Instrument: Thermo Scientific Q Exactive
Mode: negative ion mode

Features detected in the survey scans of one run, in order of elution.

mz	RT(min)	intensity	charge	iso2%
150.887	2.58	8.1e4	-	-
138.056	2.58	6.8e4	-	-
138.890	2.58	6.8e4	-	-
169.070	2.58	6.6e4	-	-
219.101	2.58	5.7e4	-	-
130.992	2.58	5.6e4	-	-
319.056	2.58	5.6e4	-	-
282.073	2.58	5.5e4	-	-
223.997	2.58	5.2e4	-	-
250.048	2.58	5.2e4	-	-
210.842	2.58	5.0e4	-	-
275.114	2.58	4.8e4	-	-
191.859	2.58	4.7e4	-	-
317.059	2.58	4.6e4	-	-
139.015	2.58	4.6e4	-	-
170.082	2.58	3.6e4	-	-
201.088	2.58	3.5e4	-	-
158.072	2.58	3.4e4	-	-
117.976	2.58	3.3e4	-	-
282.985	2.58	3.3e4	-	-
172.842	2.59	2.1e5	-	-
171.832	2.59	1.8e5	-	-
189.861	2.59	6.8e4	-	-
173.829	2.59	6.4e4	-	-
303.145	2.59	4.8e4	-	-
151.051	2.59	4.3e4	-	-
248.973	2.59	4.0e4	-	-
162.906	2.59	3.3e4	-	-
236.005	2.60	1.2e5	-	-
156.866	2.60	9.1e4	-	-
139.998	2.60	8.2e4	-	-
203.799	2.60	6.7e4	-	-
179.842	2.60	5.4e4	-	-
199.896	2.60	3.9e4	-	-
340.943	2.60	3.3e4	-	-
193.815	2.61	3.8e5	-	-
417.322	2.61	2.5e5	-	-
174.839	2.61	1.9e5	-	-
140.994	2.61	1.5e5	-	-
154.869	2.61	1.2e5	-	-
157.863	2.61	9.5e4	-	-
176.836	2.61	6.4e4	-	-
332.916	2.61	6.2e4	-	-
142.991	2.61	6.0e4	-	-
177.845	2.61	4.7e4	-	-
329.922	2.61	3.3e4	-	-
236.971	2.61	3.3e4	-	-
126.905	2.62	3.0e5	-	-
140.964	2.62	2.4e5	-	-
196.811	2.62	1.4e5	-	-
211.036	2.62	5.5e4	-	-
151.874	2.62	5.3e4	-	-
242.042	2.62	5.0e4	-	-
268.801	2.64	8.5e4	-	-
270.798	2.64	5.5e4	-	-
228.026	2.64	5.2e4	-	-
91.031	2.64	4.1e4	-	-
121.944	2.65	1.3e5	-	-
234.976	2.65	8.2e4	-	-
100.004	2.65	5.7e4	-	-
266.804	2.65	5.2e4	-	-
418.326	2.66	6.2e4	-	-
145.087	2.66	5.7e4	-	-
159.103	2.66	5.0e4	-	-
140.963	2.67	2.6e5	-	-
167.837	2.67	2.4e5	-	-
88.997	2.67	5.8e4	-	-
127.997	2.67	5.5e4	-	-
164.004	2.67	5.5e4	-	-
158.989	2.67	4.9e4	-	-
91.031	2.68	1.3e5	-	-
179.038	2.68	1.2e5	-	-
141.071	2.69	2.8e5	-	-
127.001	2.69	2.1e5	-	-
253.217	2.69	4.0e4	-	-
126.905	2.70	3.6e5	-	-
157.037	2.70	2.2e5	-	-
163.840	2.70	6.8e4	-	-
144.992	2.70	4.0e4	-	-
179.038	2.71	1.2e5	-	-
189.858	2.71	5.8e4	-	-
83.050	2.71	3.6e4	-	-
112.015	2.71	3.4e4	-	-
141.071	2.72	2.2e5	-	-
155.010	2.72	4.9e4	-	-
141.868	2.72	3.9e4	-	-
187.861	2.73	8.9e4	-	-
128.045	2.73	4.0e4	-	-
91.031	2.74	1.6e5	-	-
162.042	2.74	7.6e4	-	-
239.060	2.74	7.2e4	-	-
295.050	2.75	3.3e4	-	-
115.021	2.76	7.2e4	-	-
139.020	2.76	3.7e4	-	-
190.052	2.77	5.0e4	-	-
187.042	2.77	4.8e4	-	-
133.031	2.78	7.4e4	-	-
219.077	2.79	1.1e5	-	-
118.031	2.79	4.1e4	-	-
171.027	2.79	3.8e4	-	-
314.946	2.79	3.3e4	-	-
143.991	2.80	9.8e4	-	-
164.042	2.80	5.6e4	-	-
103.025	2.80	4.7e4	-	-
98.949	2.80	3.7e4	-	-
223.020	2.81	3.2e5	-	-
143.021	2.81	2.1e5	-	-
299.006	2.81	4.1e4	-	-
83.050	2.81	3.4e4	-	-
138.988	2.82	1.4e5	-	-
165.038	2.82	1.3e5	-	-
305.023	2.82	4.9e4	-	-
104.021	2.83	3.3e5	-	-
215.051	2.83	4.0e4	-	-
263.012	2.83	3.3e4	-	-
102.020	2.84	8.0e4	-	-
222.937	2.84	3.9e4	-	-
140.963	2.85	2.9e5	-	-
160.935	2.85	1.1e5	-	-
159.869	2.85	5.7e4	-	-
133.051	2.85	5.4e4	-	-
219.101	2.85	3.9e4	-	-
154.947	2.85	3.6e4	-	-
95.050	2.85	3.3e4	-	-
142.998	2.86	2.7e5	-	-
157.087	2.86	2.2e5	-	-
157.871	2.86	8.7e4	-	-
147.066	2.86	4.6e4	-	-
275.150	2.86	3.4e4	-	-
141.071	2.87	2.6e5	-	-
130.135	2.87	1.2e5	-	-
253.031	2.87	1.0e5	-	-
218.208	2.87	9.7e4	-	-
246.981	2.87	8.1e4	-	-
164.140	2.87	8.1e4	-	-
300.106	2.87	6.4e4	-	-
204.971	2.87	5.5e4	-	-
137.991	2.87	4.3e4	-	-
222.030	2.87	4.0e4	-	-
220.110	2.87	3.6e4	-	-
140.964	2.88	2.3e5	-	-
246.075	2.88	2.0e5	1	-
151.026	2.88	1.3e5	-	-
181.009	2.88	5.9e4	-	-
174.992	2.89	7.8e4	-	-
224.803	2.89	5.5e4	-	-
155.874	2.90	3.8e5	-	-
88.040	2.90	1.6e5	-	-
218.000	2.90	1.0e5	-	-
221.800	2.90	5.3e4	-	-
295.050	2.90	4.8e4	-	-
261.134	2.90	4.5e4	-	-
184.919	2.90	3.9e4	-	-
191.092	2.90	3.7e4	-	-
307.095	2.90	3.6e4	-	-
347.171	2.90	3.6e4	-	-
79.957	2.91	2.5e5	-	-
180.923	2.91	2.5e5	-	-
136.862	2.91	2.1e5	-	-
138.860	2.91	1.7e5	-	-
157.872	2.91	1.3e5	-	-
166.994	2.91	9.0e4	-	-
218.206	2.91	8.8e4	-	-
182.921	2.91	4.1e4	-	-
232.975	2.91	3.8e4	-	-
202.029	2.91	3.6e4	-	-
182.922	2.92	7.4e4	-	-
283.972	2.92	4.7e4	-	-
123.963	2.93	3.4e5	-	-
254.015	2.93	2.7e5	-	-
181.966	2.93	9.2e4	-	-
331.176	2.93	4.0e4	-	-
175.025	2.94	2.8e5	-	-
169.087	2.94	1.3e5	-	-
116.051	2.94	9.8e4	-	-
143.916	2.94	8.3e4	-	-
322.069	2.94	6.9e4	-	-
216.088	2.94	5.8e4	-	-
285.086	2.94	4.7e4	-	-
229.144	2.94	4.0e4	-	-
113.989	2.94	3.5e4	-	-
153.092	2.94	3.3e4	-	-
141.071	2.95	1.8e5	-	-
384.088	2.95	1.5e5	-	-
185.118	2.95	9.6e4	-	-
343.118	2.95	6.1e4	-	-
273.000	2.95	5.8e4	-	-
158.061	2.95	5.1e4	-	-
418.001	2.95	4.9e4	-	-
223.798	2.95	4.2e4	-	-
137.061	2.95	4.0e4	-	-
288.013	2.95	3.9e4	-	-
139.076	2.95	3.8e4	-	-
163.061	2.95	3.7e4	-	-
183.103	2.96	1.0e5	-	-
322.077	2.96	6.4e4	-	-
310.996	2.96	4.0e4	-	-
118.066	2.96	3.9e4	-	-
153.031	2.96	3.8e4	-	-
303.029	2.96	3.5e4	-	-
144.045	2.97	1.1e5	-	-
305.161	2.97	3.5e4	-	-
237.207	2.98	7.2e4	-	-
456.202	2.98	5.5e4	-	-
126.020	2.98	5.0e4	-	-
173.118	2.98	3.7e4	-	-
229.992	2.98	3.6e4	-	-
216.041	2.98	3.4e4	-	-
133.014	2.99	4.9e4	-	-
257.103	2.99	4.1e4	-	-
140.963	3.00	1.5e5	-	-
319.094	3.00	1.3e5	-	-
181.029	3.00	8.3e4	-	-
229.108	3.00	5.7e4	-	-
250.068	3.00	5.3e4	-	-
161.036	3.00	4.1e4	-	-
349.080	3.01	1.4e5	-	-
74.024	3.01	1.4e5	-	-
233.103	3.01	1.1e5	-	-
200.020	3.01	7.6e4	-	-
196.073	3.01	5.5e4	-	-
160.070	3.01	5.3e4	-	-
179.035	3.01	5.0e4	-	-
257.139	3.01	4.2e4	-	-
223.025	3.01	3.7e4	-	-
139.051	3.01	3.5e4	-	-
116.035	3.02	3.6e5	-	-
144.959	3.02	3.3e5	-	-
130.135	3.02	2.5e5	-	-
105.019	3.02	2.1e5	-	-
125.004	3.02	1.7e5	-	-
108.029	3.02	1.3e5	-	-
81.953	3.02	1.1e5	-	-
142.051	3.02	6.5e4	-	-
215.104	3.02	6.0e4	-	-
215.067	3.02	5.2e4	-	-
148.024	3.02	5.1e4	-	-
127.051	3.02	4.9e4	-	-
180.981	3.02	4.8e4	-	-
156.030	3.02	4.3e4	-	-
206.010	3.03	3.8e5	-	-
143.071	3.03	3.8e5	1	-
231.098	3.03	3.3e5	-	-
122.033	3.03	3.0e5	-	-
201.077	3.03	2.4e5	-	-
171.066	3.03	2.4e5	-	-
265.083	3.03	2.2e5	-	-
157.050	3.03	2.2e5	-	-
219.087	3.03	2.1e5	-	-
238.039	3.03	2.0e5	-	-
227.937	3.03	2.0e5	-	-
144.030	3.03	2.0e5	-	-
217.072	3.03	1.7e5	-	-
195.033	3.03	1.6e5	-	-
127.077	3.03	1.1e5	-	-
217.108	3.03	1.1e5	-	-
221.067	3.03	1.1e5	-	-
173.057	3.03	1.0e5	-	-
259.073	3.03	9.8e4	-	-
238.091	3.03	7.5e4	-	-
167.002	3.03	7.5e4	-	-
235.082	3.03	7.0e4	-	-
149.045	3.03	6.9e4	-	-
185.045	3.03	6.7e4	-	-
108.046	3.03	5.6e4	-	-
172.025	3.03	4.8e4	-	-
251.018	3.03	4.8e4	-	-
121.072	3.03	4.8e4	-	-
182.046	3.03	4.7e4	-	-
247.119	3.03	4.5e4	-	-
250.145	3.03	4.2e4	-	-
287.034	3.03	4.1e4	-	-
279.094	3.03	4.0e4	-	-
115.043	3.03	3.9e4	-	-
125.007	3.04	3.7e5	-	-
187.097	3.04	3.6e5	-	-
337.044	3.04	3.5e5	1	-
184.025	3.04	3.1e5	-	-
252.055	3.04	2.3e5	-	-
350.109	3.04	1.9e5	-	-
181.017	3.04	1.6e5	-	-
199.038	3.04	1.5e5	-	-
360.071	3.04	1.5e5	-	-
184.958	3.04	1.5e5	-	-
203.092	3.04	1.5e5	-	-
181.014	3.04	1.4e5	-	-
203.056	3.04	1.4e5	-	-
527.134	3.04	1.2e5	-	-
100.040	3.04	1.1e5	-	-
215.056	3.04	1.1e5	-	-
179.056	3.04	1.1e5	-	-
154.965	3.04	1.0e5	-	-
209.049	3.04	1.0e5	-	-
201.113	3.04	9.6e4	-	-
201.040	3.04	9.2e4	-	-
173.093	3.04	8.4e4	-	-
213.077	3.04	8.1e4	-	-
263.113	3.04	8.0e4	-	-
238.088	3.04	8.0e4	-	-
199.061	3.04	7.0e4	-	-
182.997	3.04	6.7e4	-	-
211.028	3.04	6.6e4	-	-
223.064	3.04	6.3e4	-	-
278.070	3.04	5.9e4	-	-
166.018	3.04	5.4e4	-	-
233.067	3.04	5.3e4	-	-
149.061	3.04	5.1e4	-	-
499.051	3.04	4.8e4	-	-
231.124	3.04	4.8e4	-	-
475.190	3.04	4.7e4	-	-
117.008	3.04	4.6e4	-	-
262.003	3.04	4.5e4	-	-
228.088	3.04	4.4e4	-	-
349.038	3.04	4.3e4	-	-
333.043	3.04	3.8e4	-	-
245.114	3.04	3.7e4	-	-
197.082	3.04	3.6e4	-	-
276.055	3.04	3.5e4	-	-
217.035	3.04	3.4e4	-	-
96.045	3.05	3.7e5	-	-
94.030	3.05	1.7e5	-	-
124.991	3.05	1.4e5	-	-
114.020	3.05	9.7e4	-	-
247.082	3.05	7.7e4	-	-
249.098	3.05	7.5e4	-	-
261.098	3.05	6.9e4	-	-
97.029	3.05	6.2e4	-	-
231.081	3.05	6.0e4	-	-
220.028	3.05	5.9e4	-	-
229.072	3.05	5.9e4	-	-
299.092	3.05	5.8e4	-	-
239.023	3.05	5.1e4	-	-
319.140	3.05	4.9e4	-	-
273.098	3.05	4.9e4	-	-
378.101	3.05	4.9e4	-	-
246.005	3.05	4.8e4	-	-
215.129	3.05	4.4e4	-	-
196.025	3.05	4.3e4	-	-
227.129	3.05	4.2e4	-	-
230.103	3.05	4.2e4	-	-
248.023	3.05	3.7e4	-	-
243.087	3.05	3.6e4	-	-
303.109	3.05	3.4e4	-	-
175.061	3.05	3.7e5	-	-
158.009	3.05	2.4e5	-	-
106.981	3.05	2.0e5	-	-
99.006	3.05	1.8e5	-	-
231.087	3.05	1.7e5	-	-
202.072	3.05	1.6e5	-	-
236.975	3.05	1.4e5	-	-
112.041	3.05	1.1e5	-	-
80.965	3.05	7.2e4	-	-
130.998	3.05	5.7e4	-	-
169.051	3.05	5.3e4	-	-
208.028	3.05	5.0e4	-	-
111.947	3.05	4.6e4	-	-
120.987	3.05	4.5e4	-	-
202.036	3.05	4.3e4	-	-
225.023	3.05	3.8e4	-	-
96.960	3.06	2.4e5	-	-
254.034	3.06	1.9e5	-	-
182.009	3.06	1.4e5	-	-
143.035	3.06	1.3e5	-	-
191.056	3.06	1.3e5	-	-
118.014	3.06	1.2e5	-	-
86.025	3.06	1.2e5	-	-
166.996	3.06	8.3e4	-	-
210.008	3.06	6.7e4	-	-
125.061	3.06	6.5e4	-	-
207.956	3.06	6.4e4	-	-
252.018	3.06	5.8e4	-	-
250.039	3.06	5.8e4	-	-
259.130	3.06	5.5e4	-	-
141.092	3.06	4.4e4	-	-
200.950	3.06	4.3e4	-	-
200.986	3.06	3.7e4	-	-
413.081	3.06	3.6e4	-	-
124.051	3.07	3.8e5	-	-
191.020	3.07	1.7e5	-	-
150.023	3.07	1.4e5	-	-
116.044	3.07	7.6e4	-	-
188.101	3.07	4.7e4	-	-
268.049	3.07	4.2e4	-	-
156.067	3.07	3.9e4	-	-
182.972	3.07	3.7e4	-	-
371.020	3.07	3.3e4	-	-
173.045	3.08	3.0e5	-	-
259.057	3.08	7.1e4	-	-
137.987	3.08	4.9e4	-	-
152.035	3.08	4.8e4	-	-
113.989	3.08	3.8e4	-	-
114.936	3.09	2.4e5	-	-
125.097	3.09	5.4e4	-	-
155.035	3.09	5.2e4	-	-
187.107	3.09	4.2e4	-	-
101.061	3.10	2.1e5	-	-
99.045	3.10	1.8e5	-	-
135.895	3.10	9.1e4	-	-
263.009	3.10	6.5e4	-	-
118.023	3.10	6.2e4	-	-
